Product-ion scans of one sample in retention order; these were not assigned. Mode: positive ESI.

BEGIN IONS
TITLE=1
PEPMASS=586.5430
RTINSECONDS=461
306.2782 999
307.2831 259
324.2902 340
325.2971 44
END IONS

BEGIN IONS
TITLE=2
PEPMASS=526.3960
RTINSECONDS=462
238.8281 40
259.2395 220
276.2659 999
337.2867 74
490.3611 55
491.3813 61
508.3795 395
509.3836 372
END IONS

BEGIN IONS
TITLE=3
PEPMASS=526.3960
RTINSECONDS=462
94.0598 89
119.0858 48
170.1879 53
259.2439 104
276.2701 999
337.2816 94
338.2985 108
363.3048 56
476.3544 76
490.3744 98
491.3724 77
492.3673 108
496.3622 45
508.3568 145
508.3790 606
508.6064 52
509.3783 132
END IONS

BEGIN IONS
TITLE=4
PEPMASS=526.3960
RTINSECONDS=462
101.0612 53
259.2463 78
276.2681 999
281.2139 40
327.2151 60
332.1015 58
337.2871 58
402.2708 55
491.3798 53
494.3861 44
508.3759 637
509.3700 101
509.3876 113
510.3837 56
526.3994 166
END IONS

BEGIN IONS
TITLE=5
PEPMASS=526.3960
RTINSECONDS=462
233.2260 44
259.2428 124
276.2707 999
337.2958 76
477.3551 49
491.3759 85
508.3809 471
509.3800 99
510.3867 55
END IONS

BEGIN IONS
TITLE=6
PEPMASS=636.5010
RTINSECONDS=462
147.1132 362
148.1169 379
151.0577 475
171.1150 999
205.0947 258
212.1151 362
263.0553 322
283.2803 266
292.1781 322
326.1763 250
336.1992 637
338.2009 355
349.7159 266
379.3380 459
467.3932 419
512.2298 290
618.4551 304
619.4316 611
END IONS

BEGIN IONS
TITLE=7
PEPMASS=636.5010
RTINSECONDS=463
160.0677 505
190.0862 490
215.0876 418
236.0837 443
262.0291 480
327.0018 418
338.1936 749
338.2132 999
354.2035 492
356.2217 677
398.1388 529
512.2197 936
618.4445 451
618.4771 817
618.6524 775
618.7320 443
619.4331 923
631.1982 394
END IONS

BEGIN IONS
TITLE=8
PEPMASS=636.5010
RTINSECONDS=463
127.0891 261
147.1141 281
164.0637 552
190.0835 999
197.1368 281
216.1027 321
268.9451 301
295.0995 241
310.2215 813
338.2259 251
343.2235 402
494.2074 241
575.3881 352
594.3726 422
594.4211 241
618.4535 392
620.4301 311
621.5963 261
END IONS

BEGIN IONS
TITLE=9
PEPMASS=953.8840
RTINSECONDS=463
247.9625 248
267.1342 274
283.0275 248
306.9274 301
403.2721 239
422.5043 301
444.7947 416
542.3746 354
630.4550 283
660.9658 283
671.4766 999
671.5035 337
672.4642 266
676.5298 593
796.7261 248
851.6025 381
903.5671 540
951.7206 248
END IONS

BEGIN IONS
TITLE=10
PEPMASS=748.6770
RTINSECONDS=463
114.9122 400
151.0851 344
234.1465 192
334.1278 392
480.3764 312
481.3632 194
486.3619 255
486.3817 401
498.3745 407
498.3935 206
552.3283 352
607.4130 192
608.3888 495
614.3867 999
634.4374 360
716.4028 232
717.5083 368
731.5158 438
END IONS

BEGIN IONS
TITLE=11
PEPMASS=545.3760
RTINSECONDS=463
259.2407 139
272.2595 147
276.2680 999
294.2804 88
350.2965 63
368.3186 51
530.4930 152
END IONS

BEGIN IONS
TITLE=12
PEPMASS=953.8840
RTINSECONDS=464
191.1030 205
280.1552 437
353.2311 999
369.1541 205
424.2666 241
442.1511 250
542.3513 660
562.2075 277
571.4177 152
575.2601 152
579.1100 169
671.4828 455
673.5094 580
681.4542 169
751.5729 187
786.5670 178
807.4452 277
899.5735 187
END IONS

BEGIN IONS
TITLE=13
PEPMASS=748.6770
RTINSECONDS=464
196.0628 393
223.0957 750
231.0207 375
249.0986 446
253.1908 515
331.1921 642
353.2249 553
377.3137 589
456.3644 553
458.3873 839
469.2583 964
473.1747 464
480.3813 536
486.3777 999
577.5218 375
658.4532 428
672.4544 517
715.4816 732
END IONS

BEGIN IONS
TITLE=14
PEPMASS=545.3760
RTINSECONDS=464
135.1180 50
259.2396 192
272.2574 89
276.2686 999
294.2803 92
350.3053 54
377.3228 47
421.2290 47
530.4930 157
545.3748 93
END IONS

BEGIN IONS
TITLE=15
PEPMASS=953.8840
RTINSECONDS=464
276.1664 313
298.1945 294
311.3090 176
337.2317 255
353.2413 245
354.2460 215
411.3681 313
536.3047 206
543.3274 176
559.2421 284
576.1378 206
600.5164 176
602.5150 176
669.4874 343
671.4858 999
673.4753 215
673.5071 597
684.4229 215
END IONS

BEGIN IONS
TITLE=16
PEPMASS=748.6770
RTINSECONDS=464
93.0649 393
279.1995 156
281.1390 170
377.3152 374
391.3084 421
466.3475 251
474.3907 183
480.2747 326
480.3667 482
486.3666 292
498.3565 197
498.3762 168
512.3439 163
641.4677 170
663.4379 191
663.4731 213
680.0838 999
733.4896 503
END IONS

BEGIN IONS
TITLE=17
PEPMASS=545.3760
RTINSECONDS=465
121.0959 43
147.1134 41
170.0507 43
177.1642 41
249.1076 83
249.1533 55
259.2410 349
272.2548 100
276.2689 999
294.2794 186
350.3184 48
368.3173 68
377.3011 41
377.3172 110
391.1907 52
421.2306 152
530.4922 180
END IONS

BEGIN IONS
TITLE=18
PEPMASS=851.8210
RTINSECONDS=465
97.0662 537
314.2152 202
356.0724 167
430.0950 191
521.4191 566
521.4611 214
522.4337 183
522.4608 231
528.4847 248
539.4391 797
577.4208 693
593.5070 214
595.4710 999
596.4766 959
612.4760 225
615.4965 214
759.6526 248
819.4865 283
END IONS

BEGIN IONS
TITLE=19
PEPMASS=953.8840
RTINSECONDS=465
353.2384 749
387.3599 795
408.3395 431
424.1199 567
512.3026 999
600.4032 613
601.5209 749
671.4967 409
672.4924 772
673.4996 817
674.5267 545
675.4902 522
736.5925 477
750.6116 613
766.5656 567
811.5554 454
869.4258 727
951.7183 522
END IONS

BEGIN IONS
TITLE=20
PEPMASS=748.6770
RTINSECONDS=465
178.1667 286
197.0861 477
221.1439 346
236.1461 999
237.1637 284
272.2506 321
371.1670 274
376.1387 466
377.2943 298
415.2118 322
449.2320 274
474.3810 429
486.3733 262
498.3488 346
498.3747 274
611.5175 262
663.4700 512
716.5250 596
END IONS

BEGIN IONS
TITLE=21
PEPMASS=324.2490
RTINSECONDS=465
145.1001 441
150.0432 382
173.1342 500
174.8709 735
179.1382 382
199.8990 529
208.0697 940
222.0695 469
243.8803 492
268.2133 470
269.2213 500
281.0673 411
285.1509 999
287.1660 616
291.2133 411
305.0870 705
307.2888 764
324.2444 970
END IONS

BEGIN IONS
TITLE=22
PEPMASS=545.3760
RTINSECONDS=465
101.0593 58
213.1643 59
254.2430 62
259.2443 145
272.2601 163
276.2681 999
277.2464 60
294.2753 60
325.1388 66
338.3025 95
350.3029 57
368.3107 68
377.3277 262
378.3254 65
419.2321 61
421.2384 201
423.2400 81
530.4885 61
END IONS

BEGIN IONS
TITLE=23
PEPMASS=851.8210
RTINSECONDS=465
119.0941 220
258.1472 307
361.2660 870
405.3084 271
409.2306 221
444.3539 999
447.2382 335
475.3206 235
477.1606 549
521.4447 380
539.4467 407
575.5007 307
577.4561 407
595.4778 521
596.4789 756
597.4815 306
767.6633 392
834.6032 464
END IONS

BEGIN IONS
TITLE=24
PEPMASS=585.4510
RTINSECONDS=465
145.0972 69
171.0818 46
201.0904 68
209.1338 50
223.1103 75
247.0926 47
251.1028 50
265.1230 98
265.1602 206
266.1624 46
284.1807 52
293.1535 542
294.1553 159
306.2783 999
307.2843 168
311.1664 266
324.2873 311
549.3913 80
END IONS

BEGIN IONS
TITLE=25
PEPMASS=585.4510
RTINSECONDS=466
145.1008 49
157.1013 44
161.0622 41
223.1101 53
265.1184 87
265.1565 150
283.1689 67
293.1524 462
294.1602 78
306.2787 999
307.2806 270
308.2921 52
311.1629 224
312.1675 70
324.2902 332
549.3834 51
END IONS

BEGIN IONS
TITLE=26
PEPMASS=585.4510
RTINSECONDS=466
145.1023 84
161.0634 45
223.1090 41
237.1261 41
247.1462 41
265.1219 88
265.1583 159
266.1609 51
275.1399 41
293.1452 161
293.1575 328
294.1624 79
306.2780 999
307.2833 151
311.1646 203
324.2910 259
END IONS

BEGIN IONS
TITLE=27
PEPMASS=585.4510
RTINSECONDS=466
161.0601 68
247.1452 47
265.1561 104
293.1518 265
294.1579 45
306.2789 999
307.2802 198
308.2845 70
308.2982 49
311.1650 109
324.2906 165
325.2946 77
549.3733 65
END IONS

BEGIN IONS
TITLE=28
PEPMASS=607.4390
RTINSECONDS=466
73.0316 53
107.9132 72
236.1189 47
383.1341 43
439.2025 287
495.2666 999
495.3033 53
496.2726 403
497.2754 156
551.3287 443
552.3178 92
552.3399 94
553.3404 68
567.3298 165
567.3475 323
568.3545 65
569.3458 57
569.3653 58
END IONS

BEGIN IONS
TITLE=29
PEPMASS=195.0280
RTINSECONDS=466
74.0907 67
110.0745 313
138.0592 610
138.0702 999
139.0649 193
165.0686 103
168.0883 82
169.1035 313
177.0665 81
179.0859 116
180.0900 145
181.0905 86
181.1033 64
181.1140 198
181.1751 69
182.1050 90
183.1157 116
189.8950 77
END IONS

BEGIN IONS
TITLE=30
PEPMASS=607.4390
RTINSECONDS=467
417.0600 63
439.1931 83
439.2203 108
440.2110 49
495.2657 999
496.2625 207
496.2840 69
497.2984 76
551.3325 336
552.3300 282
567.3484 467
568.3328 95
569.3517 104
607.4414 88
END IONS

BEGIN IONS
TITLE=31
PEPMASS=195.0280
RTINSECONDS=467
50.0275 257
110.0740 72
111.0779 172
135.0463 63
138.0654 999
141.0683 217
165.0735 95
169.0899 47
169.1053 346
180.0884 85
182.1136 275
END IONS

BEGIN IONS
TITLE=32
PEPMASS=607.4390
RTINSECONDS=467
328.2640 47
439.2080 237
440.1976 59
495.2682 999
496.2509 114
496.2679 274
497.2771 78
551.3314 344
552.3274 153
567.3416 409
568.3456 121
607.4413 42
END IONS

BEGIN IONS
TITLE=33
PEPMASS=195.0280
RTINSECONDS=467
135.0931 201
138.0659 999
139.0697 56
154.0719 92
155.0869 168
156.0957 49
157.0949 59
165.0648 135
165.9534 42
169.1006 42
180.1002 62
181.0685 52
182.1072 151
END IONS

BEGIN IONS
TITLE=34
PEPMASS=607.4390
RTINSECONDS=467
213.0666 48
303.2368 44
355.0709 51
439.1997 246
495.2675 999
496.2673 296
551.3270 317
552.3221 137
553.3474 45
567.3442 442
568.3511 257
569.3526 67
END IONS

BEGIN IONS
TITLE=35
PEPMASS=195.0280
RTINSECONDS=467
110.0722 101
115.9670 61
119.0862 65
131.0807 123
138.0680 999
139.0641 278
152.0612 76
154.0845 112
156.0932 76
157.0999 80
166.1304 127
169.1024 54
179.0767 61
179.0863 160
180.0871 76
182.1115 130
END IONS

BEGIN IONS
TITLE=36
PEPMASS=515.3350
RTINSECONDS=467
81.0837 42
193.0917 44
203.0772 70
255.0966 50
291.0771 185
347.1093 84
347.1399 388
348.1418 70
354.2582 45
363.1750 69
403.2003 999
404.2063 272
405.2146 59
459.2667 483
460.2625 77
473.2902 50
484.3279 40
515.3341 130
END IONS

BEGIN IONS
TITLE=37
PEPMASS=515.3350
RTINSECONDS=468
176.0685 44
291.0795 60
347.1424 149
348.1432 44
403.2014 999
404.2060 277
404.4271 49
459.2645 467
460.2630 65
460.2812 100
515.3289 135
END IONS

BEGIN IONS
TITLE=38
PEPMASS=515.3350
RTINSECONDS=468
291.0798 100
347.1217 63
347.1421 178
403.2032 999
404.2113 227
405.2043 85
459.2656 455
460.2686 94
END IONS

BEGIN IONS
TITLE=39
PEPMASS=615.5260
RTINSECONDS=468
79.0555 508
109.0971 213
133.0697 248
171.1198 544
223.1620 195
230.1893 195
239.1346 242
281.1632 477
291.2316 207
297.2528 225
339.2843 337
341.1611 266
525.4537 420
541.4534 225
559.4785 242
575.3095 384
599.5042 342
600.5036 999
END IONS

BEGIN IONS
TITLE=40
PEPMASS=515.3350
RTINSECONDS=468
291.0789 46
347.1420 362
348.1385 67
403.2025 999
403.4110 70
404.2071 284
405.2126 67
459.2666 414
460.2684 173
END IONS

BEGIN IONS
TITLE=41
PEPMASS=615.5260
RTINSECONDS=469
98.0611 411
130.0718 752
155.0884 881
161.1343 399
185.1382 893
212.1187 423
253.0667 446
255.1340 376
277.2173 529
369.3685 493
378.3229 999
387.3680 399
428.3429 552
437.3775 376
496.4830 482
523.4527 364
541.4608 376
597.4833 376
END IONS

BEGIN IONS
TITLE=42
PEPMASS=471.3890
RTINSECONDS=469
160.0757 999
161.0775 96
454.3657 164
455.3698 46
471.3950 117
END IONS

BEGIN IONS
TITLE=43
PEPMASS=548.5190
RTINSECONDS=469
119.0908 309
135.1152 399
272.2574 183
273.2580 93
276.2703 999
277.2577 89
277.2751 196
294.2726 124
368.3106 76
383.1390 317
439.1936 142
495.2596 336
495.2887 386
507.3537 304
508.3520 380
509.3674 159
509.3963 183
530.4866 317
END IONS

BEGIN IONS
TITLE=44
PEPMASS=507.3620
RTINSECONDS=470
114.0584 61
199.0874 34
222.0448 25
222.1485 19
368.3973 27
418.3640 26
420.3181 85
421.3093 35
448.3258 84
449.3521 23
462.3219 23
465.3530 111
466.3472 72
467.3255 22
476.4160 25
489.2859 22
491.1572 31
507.3547 999
END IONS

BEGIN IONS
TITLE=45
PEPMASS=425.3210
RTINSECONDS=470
135.0823 283
142.0796 621
147.1148 283
149.1313 283
197.1398 338
199.1472 203
269.1849 732
269.1958 542
270.2009 567
278.2437 391
283.2583 202
327.0768 418
337.2549 297
353.2789 999
383.1772 405
394.3197 283
406.2964 351
410.3044 567
END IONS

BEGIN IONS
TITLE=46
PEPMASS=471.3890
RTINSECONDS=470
160.0759 999
161.0787 92
454.3693 160
455.3711 48
471.3937 127
END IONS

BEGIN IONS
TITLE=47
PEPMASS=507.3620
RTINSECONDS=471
123.0941 508
171.1182 220
212.1393 252
216.0913 542
225.0893 982
422.2987 220
448.3092 389
449.3191 322
465.3418 948
466.2939 576
466.3513 999
467.2936 389
476.3533 219
481.3800 288
482.4389 525
490.2804 356
END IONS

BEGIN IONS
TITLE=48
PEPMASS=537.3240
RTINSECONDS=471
160.0750 94
194.0606 94
210.0960 131
252.1033 119
266.2946 214
282.0468 113
284.2880 132
371.1567 107
384.1346 100
439.1861 113
439.2057 170
453.3079 101
491.3476 258
492.3765 396
494.3729 138
495.3923 999
508.3787 101
510.3378 296
END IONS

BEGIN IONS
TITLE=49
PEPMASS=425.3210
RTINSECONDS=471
122.1011 192
135.0794 237
149.1355 283
159.1187 249
169.0923 373
175.1478 215
184.1304 294
205.1156 350
269.1874 432
283.1968 226
302.2339 170
341.0207 497
363.1649 362
368.3627 170
375.3018 999
386.3350 305
393.2850 204
408.4137 305
END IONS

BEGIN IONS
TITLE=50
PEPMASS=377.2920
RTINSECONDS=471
157.0943 186
157.1053 207
183.1161 627
195.1225 214
200.1546 326
211.1508 301
213.1660 231
237.1629 245
251.1802 999
252.1857 898
253.1915 321
254.2002 163
279.2108 295
283.2452 285
293.2249 986
294.2245 269
297.2560 164
307.2398 211
END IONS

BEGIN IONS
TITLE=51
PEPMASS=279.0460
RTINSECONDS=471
93.0757 416
124.1179 247
148.1219 188
149.1268 216
157.0967 138
183.0845 198
201.0447 425
202.0466 999
232.1290 167
246.2298 277
247.2424 228
267.1923 138
END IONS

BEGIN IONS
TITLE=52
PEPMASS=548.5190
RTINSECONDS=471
165.1065 58
254.2376 68
257.2707 83
276.2657 407
277.2736 119
281.1933 77
294.2835 81
314.1704 55
350.3047 100
351.3069 81
439.2015 322
507.1566 81
507.3569 999
508.3584 359
508.3729 113
509.3699 174
510.3862 68
511.4027 81
END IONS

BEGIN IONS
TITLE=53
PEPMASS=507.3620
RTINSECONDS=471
97.1010 14
160.0728 11
190.1145 8
228.1041 12
230.1137 7
282.2808 10
297.1198 17
376.3041 13
385.1935 14
449.3043 7
449.3255 6
451.3399 7
465.2931 6
466.3455 7
479.4201 7
507.3555 999
END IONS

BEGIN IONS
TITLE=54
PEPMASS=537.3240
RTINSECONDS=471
228.1110 468
241.2053 354
254.0694 253
277.1564 304
327.0720 341
439.1990 625
439.2123 518
467.3575 266
479.3829 228
491.3321 364
491.3543 999
491.3711 739
492.3768 431
495.3908 771
496.2683 278
497.2908 493
497.3591 228
499.2806 253
END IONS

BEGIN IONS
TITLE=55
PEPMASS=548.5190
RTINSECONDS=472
133.1037 93
157.1006 82
173.0653 94
223.1155 74
248.2412 77
272.2539 90
276.2722 502
293.1432 94
439.1962 111
495.2513 252
496.2783 97
496.3002 84
507.3225 100
507.3612 999
508.3556 322
509.3552 85
514.3990 74
530.5074 116
END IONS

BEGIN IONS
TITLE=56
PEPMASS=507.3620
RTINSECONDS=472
107.0906 15
158.0607 10
160.0750 12
184.0788 11
213.0510 37
277.2708 11
279.2038 7
366.2323 10
422.3440 27
429.1892 9
429.4601 8
439.2183 7
450.3234 7
454.3658 7
481.3626 7
497.4484 8
505.4448 19
507.3553 999
END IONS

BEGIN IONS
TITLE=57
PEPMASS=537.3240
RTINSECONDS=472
192.0879 231
212.0670 713
218.0873 492
219.1131 261
231.0639 241
281.2925 452
284.2748 241
284.3088 331
341.1744 351
415.7972 422
439.2152 873
491.3624 632
492.3596 362
493.3634 241
495.3922 999
496.2815 311
497.2739 341
508.3954 362
END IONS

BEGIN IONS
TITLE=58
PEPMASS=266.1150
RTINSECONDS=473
129.0606 41
173.0942 45
187.1107 77
209.0992 54
211.1192 41
223.1108 103
223.1479 57
237.1228 69
238.1405 65
248.1486 48
251.1437 999
252.1485 167
END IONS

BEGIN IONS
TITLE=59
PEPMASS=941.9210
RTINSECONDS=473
160.0747 551
161.0818 75
177.1025 54
454.3680 53
455.3691 41
471.3937 999
472.3997 321
473.3904 87
END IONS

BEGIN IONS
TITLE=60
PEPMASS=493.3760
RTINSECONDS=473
81.0685 23
142.0682 22
146.0604 47
185.0706 22
189.1248 46
199.1555 41
211.2080 35
217.0971 26
218.1116 31
268.1819 22
273.8539 35
370.2776 25
383.1366 25
432.3433 26
451.3043 32
453.3419 49
474.3694 26
493.3734 999
END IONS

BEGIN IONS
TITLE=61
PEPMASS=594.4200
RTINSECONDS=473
183.1138 132
218.0775 160
220.1066 66
223.1573 95
225.1660 93
251.1781 290
269.2256 60
293.2315 188
309.2574 64
327.3116 71
337.9243 66
377.3105 999
377.3308 514
378.3225 361
379.3251 158
521.4316 159
553.3146 128
594.4120 129
END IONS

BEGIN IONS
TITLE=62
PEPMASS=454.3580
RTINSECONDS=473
111.0842 444
162.0489 481
188.0681 352
201.1138 610
221.1353 999
225.1300 518
239.1017 370
286.1618 555
317.1162 500
325.1236 388
327.2357 370
337.1169 832
367.2901 407
369.3069 407
393.3095 851
397.3288 555
413.2629 388
437.1745 388
END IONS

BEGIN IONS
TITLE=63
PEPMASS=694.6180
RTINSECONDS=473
256.2630 151
259.2430 136
276.2678 999
277.2732 233
294.2813 55
352.3223 46
502.4969 49
514.4901 57
515.4994 48
532.4959 45
637.4846 48
END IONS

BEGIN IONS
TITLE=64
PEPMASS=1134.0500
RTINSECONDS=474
160.0763 469
161.0755 78
453.3775 41
455.3650 82
456.3791 47
471.3933 999
472.4016 243
473.4012 78
551.3284 119
607.3760 97
665.4464 95
END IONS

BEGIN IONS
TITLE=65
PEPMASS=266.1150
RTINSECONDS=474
167.0821 43
169.0989 48
205.1000 47
207.1152 96
209.0961 57
222.0783 55
222.1406 55
223.1098 154
223.1500 65
228.1133 75
235.1471 46
238.1392 70
251.1426 999
252.1448 132
253.1481 82
END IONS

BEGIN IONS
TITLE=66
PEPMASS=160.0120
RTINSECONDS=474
117.0593 463
118.0358 398
130.0689 797
132.0579 763
132.0797 999
132.0876 562
133.0816 431
142.0716 481
END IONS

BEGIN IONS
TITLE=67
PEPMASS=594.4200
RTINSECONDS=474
143.0829 189
171.1167 42
183.1242 41
211.1476 59
213.1671 87
218.0797 153
252.1769 54
293.2219 106
294.2314 51
307.2271 67
377.3185 999
378.3263 178
END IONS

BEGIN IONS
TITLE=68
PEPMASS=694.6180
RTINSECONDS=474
122.0959 40
256.2617 42
257.2677 45
259.2441 126
276.2694 999
277.2666 234
277.2800 79
514.4896 169
516.5279 94
522.2927 51
532.5126 94
533.5013 76
534.5317 59
637.4746 44
END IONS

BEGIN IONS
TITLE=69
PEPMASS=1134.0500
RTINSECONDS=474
121.0870 62
160.0752 504
161.0719 92
161.0882 90
455.3679 62
456.3755 53
463.1812 294
471.3901 999
472.4042 182
473.4057 76
493.3949 65
495.2743 83
496.2644 67
551.3349 206
607.3875 169
663.4455 213
665.4437 62
666.4098 72
END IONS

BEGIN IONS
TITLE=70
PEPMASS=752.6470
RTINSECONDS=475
119.0868 131
247.2467 89
259.2406 160
272.2622 170
276.2683 999
277.2756 234
302.0696 96
336.1255 142
369.2993 86
377.3334 104
378.1540 140
409.3414 168
530.4904 185
531.5016 142
532.5021 89
697.7463 180
733.5457 117
752.6437 326
END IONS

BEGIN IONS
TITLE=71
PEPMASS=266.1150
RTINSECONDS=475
183.0858 67
199.1066 44
205.0980 49
223.1130 46
223.1453 86
224.1114 49
224.1290 41
251.1429 999
252.1466 155
END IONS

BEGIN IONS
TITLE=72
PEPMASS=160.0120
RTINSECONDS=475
130.0646 495
132.0852 999
133.1001 341
143.0606 341
END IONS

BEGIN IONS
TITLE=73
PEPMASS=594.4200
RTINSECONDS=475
125.1323 65
199.1426 58
211.1465 46
216.0618 67
217.0675 46
218.0774 408
237.1599 161
251.1851 126
252.1797 54
253.1945 171
269.2254 54
277.1921 52
293.2240 178
293.2392 67
297.2505 72
332.4127 112
377.3193 999
378.3246 326
END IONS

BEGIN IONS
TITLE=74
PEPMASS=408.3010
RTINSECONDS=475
97.1026 798
133.1018 540
155.0909 749
161.0924 639
189.0912 999
190.0967 540
229.1940 491
239.1801 516
247.1472 589
252.1465 712
266.1865 983
267.1909 898
269.1843 737
283.2373 479
323.2504 639
325.2162 860
351.2643 553
362.2985 712
END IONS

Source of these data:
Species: Lecanicillium psalliotae
Acquired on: Xevo TQ MS
Sample: medium: coffee; strain: H35
Dataset: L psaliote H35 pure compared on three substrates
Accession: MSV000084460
